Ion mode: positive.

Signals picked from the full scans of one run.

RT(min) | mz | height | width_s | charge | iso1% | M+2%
17.26 | 540.551 | 1.0e2 | 16 | - | - | -
17.26 | 453.406 | 9.6e1 | 34 | - | - | -
17.26 | 728.633 | 7.9e1 | 4 | - | - | -
17.26 | 591.558 | 7.9e1 | 5 | - | - | -
17.26 | 641.542 | 7.7e1 | 5 | - | - | -
17.26 | 502.423 | 7.4e1 | 3 | - | - | -
17.26 | 688.670 | 6.5e1 | 6 | - | - | -
17.26 | 611.200 | 5.3e1 | 3 | - | - | -
17.26 | 597.628 | 5.1e1 | 3 | - | - | -
17.26 | 355.290 | 4.4e1 | 5 | - | - | -
17.26 | 549.349 | 4.1e1 | 4 | - | - | -
17.27 | 662.652 | 1.1e2 | 11 | - | - | -
17.27 | 589.528 | 9.7e1 | 6 | - | - | -
17.27 | 613.523 | 9.1e1 | 10 | - | - | -
17.27 | 402.293 | 5.6e1 | 10 | - | - | -
17.27 | 229.142 | 5.3e1 | 23 | - | - | -
17.27 | 719.560 | 5.2e1 | 6 | - | - | -
17.27 | 653.686 | 4.3e1 | 6 | - | - | -
17.27 | 598.624 | 3.7e1 | 5 | - | - | -
17.28 | 467.422 | 1.1e2 | 6 | - | - | -
17.28 | 466.420 | 9.9e1 | 10 | - | - | -
17.28 | 437.378 | 9.9e1 | 33 | - | - | -
17.28 | 659.529 | 9.8e1 | 4 | - | - | -
17.28 | 526.529 | 8.9e1 | 3 | - | - | -
17.28 | 746.582 | 7.7e1 | 4 | - | - | -
17.28 | 653.558 | 7.2e1 | 6 | - | - | -
17.28 | 609.611 | 6.8e1 | 5 | - | - | -
17.28 | 182.195 | 3.8e1 | 6 | - | - | -
17.28 | 384.353 | 3.2e1 | 5 | - | - | -
17.28 | 593.583 | 9.3e1 | 5 | - | - | -
17.28 | 408.358 | 8.7e1 | 24 | - | - | -
17.28 | 488.402 | 8.7e1 | 4 | - | - | -
17.28 | 511.501 | 8.6e1 | 4 | - | - | -
17.28 | 716.558 | 6.8e1 | 9 | - | - | -
17.28 | 367.315 | 5.3e1 | 7 | - | - | -
17.28 | 336.299 | 4.4e1 | 3 | - | - | -
17.28 | 472.375 | 4.2e1 | 4 | - | - | -
17.28 | 525.409 | 4.2e1 | 3 | - | - | -
17.29 | 660.635 | 9.7e1 | 6 | - | - | -
17.29 | 530.449 | 9.6e1 | 7 | - | - | -
17.29 | 583.496 | 9.4e1 | 8 | - | - | -
17.29 | 380.328 | 8.9e1 | 10 | - | - | -
17.29 | 650.658 | 8.7e1 | 4 | - | - | -
17.29 | 476.410 | 7.6e1 | 13 | - | - | -
17.29 | 474.382 | 6.8e1 | 7 | - | - | -
17.29 | 749.548 | 5.1e1 | 6 | - | - | -
17.29 | 291.257 | 3.3e1 | 5 | - | - | -
17.30 | 532.478 | 1.1e2 | 22 | - | - | -
17.30 | 455.401 | 1.1e2 | 11 | - | - | -
17.30 | 540.544 | 1.0e2 | 10 | - | - | -
17.30 | 423.355 | 9.4e1 | 12 | - | - | -
17.30 | 661.524 | 8.1e1 | 5 | - | - | -
17.30 | 490.428 | 7.9e1 | 20 | - | - | -
17.30 | 539.438 | 6.3e1 | 6 | - | - | -
17.30 | 680.701 | 4.6e1 | 8 | - | - | -
17.30 | 382.332 | 4.5e1 | 8 | - | - | -
17.30 | 556.581 | 3.3e1 | 6 | - | - | -
17.31 | 601.504 | 1.1e2 | 4 | - | - | -
17.31 | 585.500 | 1.1e2 | 5 | - | - | -
17.31 | 491.425 | 1.1e2 | 16 | - | - | -
17.31 | 726.635 | 8.1e1 | 6 | - | - | -
17.31 | 385.302 | 7.2e1 | 6 | - | - | -
17.31 | 619.602 | 5.5e1 | 5 | - | - | -
17.31 | 470.466 | 3.8e1 | 6 | - | - | -
17.32 | 610.627 | 9.8e1 | 19 | - | - | -
17.32 | 644.508 | 9.0e1 | 4 | - | - | -
17.32 | 399.317 | 8.6e1 | 5 | - | - | -
17.32 | 371.284 | 8.1e1 | 19 | - | - | -
17.32 | 630.489 | 6.5e1 | 5 | - | - | -
17.32 | 659.626 | 5.3e1 | 6 | - | - | -
17.33 | 582.593 | 1.1e2 | 9 | - | - | -
17.33 | 515.435 | 1.0e2 | 6 | - | - | -
17.33 | 616.584 | 8.7e1 | 4 | - | - | -
17.33 | 450.395 | 8.0e1 | 17 | - | - | -
17.33 | 488.396 | 6.9e1 | 5 | - | - | -
17.33 | 744.580 | 6.6e1 | 9 | - | - | -
17.33 | 692.708 | 6.0e1 | 4 | - | - | -
17.33 | 736.553 | 5.7e1 | 3 | - | - | -
17.33 | 511.399 | 5.4e1 | 10 | - | - | -
17.34 | 688.562 | 1.1e2 | 4 | - | - | -
17.34 | 518.453 | 1.0e2 | 5 | - | - | -
17.34 | 670.580 | 1.0e2 | 4 | - | - | -
17.34 | 680.490 | 1.0e2 | 3 | - | - | -
17.34 | 633.586 | 1.0e2 | 5 | - | - | -
17.34 | 660.625 | 9.5e1 | 4 | - | - | -
17.34 | 685.443 | 9.2e1 | 3 | 1 | 52 | -
17.34 | 598.525 | 8.1e1 | 2 | - | - | -
17.34 | 420.342 | 7.3e1 | 11 | - | - | -
17.34 | 683.574 | 7.0e1 | 7 | - | - | -
17.34 | 273.168 | 1.1e2 | 11 | - | - | -
17.34 | 587.506 | 1.0e2 | 4 | - | - | -
17.34 | 644.606 | 9.2e1 | 14 | - | - | -
17.34 | 217.106 | 8.6e1 | 28 | - | - | -
17.34 | 732.533 | 8.2e1 | 6 | - | - | -
17.34 | 431.333 | 5.2e1 | 7 | - | - | -
17.35 | 731.518 | 1.1e2 | 5 | - | - | -
17.35 | 545.477 | 1.0e2 | 15 | - | - | -
17.35 | 481.446 | 8.2e1 | 5 | - | - | -
17.35 | 579.565 | 8.2e1 | 6 | - | - | -
17.35 | 713.612 | 6.9e1 | 5 | - | - | -
17.35 | 717.566 | 5.6e1 | 9 | 1 | 63 | -
17.35 | 741.608 | 5.1e1 | 4 | - | - | -
17.35 | 597.629 | 5.0e1 | 4 | - | - | -
17.36 | 500.403 | 5.1e1 | 4 | - | - | -
17.36 | 369.314 | 3.8e1 | 3 | - | - | -
17.36 | 412.392 | 3.7e1 | 4 | - | - | -
17.37 | 568.482 | 7.8e1 | 5 | - | - | -
17.37 | 699.599 | 7.7e1 | 6 | - | - | -
17.37 | 672.642 | 7.5e1 | 5 | - | - | -
17.37 | 705.555 | 6.7e1 | 5 | 1 | 63 | -
17.37 | 486.400 | 6.5e1 | 3 | - | - | -
17.37 | 715.595 | 5.2e1 | 9 | - | - | -
17.37 | 749.541 | 4.6e1 | 3 | - | - | -
17.37 | 541.552 | 4.4e1 | 8 | - | - | -
17.37 | 418.332 | 3.4e1 | 7 | - | - | -
17.38 | 513.423 | 1.1e2 | 13 | - | - | -
17.38 | 492.443 | 9.7e1 | 16 | - | - | -
17.38 | 661.646 | 6.1e1 | 7 | - | - | -
17.38 | 536.175 | 4.5e1 | 10 | - | - | -
17.38 | 403.303 | 4.3e1 | 6 | - | - | -
17.39 | 544.471 | 1.1e2 | 11 | - | - | -
17.39 | 503.428 | 1.0e2 | 6 | - | - | -
17.39 | 547.498 | 1.0e2 | 8 | - | - | -
17.39 | 477.411 | 9.4e1 | 4 | - | - | -
17.39 | 495.462 | 9.4e1 | 12 | - | - | -
17.39 | 504.439 | 8.6e1 | 4 | - | - | -
17.39 | 746.576 | 8.1e1 | 6 | - | - | -
17.39 | 595.595 | 7.9e1 | 9 | - | - | -
17.39 | 759.585 | 4.6e1 | 5 | - | - | -
17.39 | 461.289 | 3.5e1 | 12 | - | - | -
17.39 | 493.437 | 1.1e2 | 8 | - | - | -
17.39 | 613.524 | 8.8e1 | 6 | - | - | -
17.39 | 612.179 | 8.6e1 | 4 | - | - | -
17.39 | 425.378 | 7.5e1 | 10 | - | - | -
17.39 | 680.504 | 7.1e1 | 4 | - | - | -
17.39 | 596.501 | 6.2e1 | 4 | - | - | -
17.39 | 948.734 | 6.0e1 | 3 | - | - | -
17.39 | 747.568 | 6.0e1 | 10 | - | - | -
17.39 | 733.559 | 5.6e1 | 4 | - | - | -
17.39 | 581.475 | 5.3e1 | 5 | - | - | -
17.39 | 406.340 | 4.1e1 | 10 | - | - | -
17.39 | 834.648 | 4.0e1 | 3 | - | - | -
17.39 | 723.490 | 3.9e1 | 6 | - | - | -
17.40 | 510.490 | 1.0e2 | 5 | - | - | -
17.40 | 545.462 | 9.7e1 | 5 | - | - | -
17.40 | 511.495 | 7.5e1 | 15 | - | - | -
17.40 | 439.396 | 7.3e1 | 3 | - | - | -
17.40 | 705.537 | 6.1e1 | 3 | - | - | -
17.40 | 723.628 | 4.1e1 | 4 | - | - | -
17.40 | 605.442 | 3.3e1 | 3 | - | - | -
17.41 | 603.527 | 1.1e2 | 4 | - | - | -
17.41 | 599.511 | 1.0e2 | 10 | - | - | -
17.41 | 904.706 | 9.7e1 | 4 | 1 | 75 | -
17.41 | 909.661 | 8.3e1 | 5 | - | - | -
17.41 | 512.519 | 6.5e1 | 14 | - | - | -
17.41 | 675.658 | 5.1e1 | 4 | - | - | -
17.41 | 377.318 | 4.7e1 | 5 | - | - | -
17.41 | 195.126 | 4.2e1 | 6 | - | - | -
17.41 | 327.250 | 3.4e1 | 6 | - | - | -
17.41 | 355.297 | 3.4e1 | 6 | - | - | -
17.42 | 467.419 | 1.0e2 | 10 | - | - | -
17.42 | 624.635 | 8.3e1 | 5 | - | - | -
17.42 | 437.385 | 8.2e1 | 15 | - | - | -
17.42 | 685.588 | 7.7e1 | 11 | - | - | -
17.42 | 554.564 | 7.5e1 | 5 | - | - | -
17.42 | 761.229 | 7.5e1 | 7 | - | - | -
17.42 | 405.323 | 6.7e1 | 13 | - | - | -
17.42 | 409.355 | 6.0e1 | 11 | - | - | -
17.42 | 422.370 | 5.9e1 | 8 | - | - | -
17.42 | 866.649 | 5.5e1 | 4 | - | - | -
17.42 | 704.699 | 5.2e1 | 4 | - | - | -
17.42 | 547.383 | 4.7e1 | 7 | - | - | -
17.42 | 556.575 | 4.4e1 | 6 | - | - | -
17.43 | 517.440 | 1.1e2 | 14 | - | - | -
17.43 | 501.412 | 9.2e1 | 11 | - | - | -
17.43 | 575.527 | 8.3e1 | 3 | - | - | -
17.43 | 526.535 | 7.6e1 | 11 | - | - | -
17.43 | 450.403 | 7.3e1 | 11 | - | - | -
17.43 | 409.360 | 6.9e1 | 5 | - | - | -
17.43 | 660.502 | 6.0e1 | 6 | - | - | -
17.43 | 431.337 | 5.8e1 | 5 | - | - | -
17.43 | 610.194 | 5.7e1 | 13 | - | - | -
17.43 | 514.419 | 5.6e1 | 5 | - | - | -
17.43 | 392.310 | 4.1e1 | 4 | - | - | -
17.43 | 369.308 | 3.5e1 | 4 | - | - | -
17.44 | 616.577 | 1.1e2 | 8 | - | - | -
17.44 | 663.485 | 1.0e2 | 6 | - | - | -
17.44 | 712.622 | 9.0e1 | 8 | - | - | -
17.44 | 515.428 | 8.2e1 | 4 | - | - | -
17.44 | 716.581 | 7.9e1 | 5 | - | - | -
17.44 | 581.588 | 7.5e1 | 7 | - | - | -
17.44 | 740.650 | 6.8e1 | 4 | - | - | -
17.44 | 822.612 | 5.8e1 | 3 | - | - | -
17.44 | 874.687 | 4.9e1 | 5 | - | - | -
17.44 | 570.598 | 4.4e1 | 13 | - | - | -
17.45 | 615.499 | 1.1e2 | 5 | - | - | -
17.45 | 451.399 | 1.1e2 | 9 | - | - | -
17.45 | 464.412 | 8.6e1 | 5 | - | - | -
17.45 | 439.392 | 8.3e1 | 13 | - | - | -
17.45 | 474.397 | 6.0e1 | 3 | - | - | -
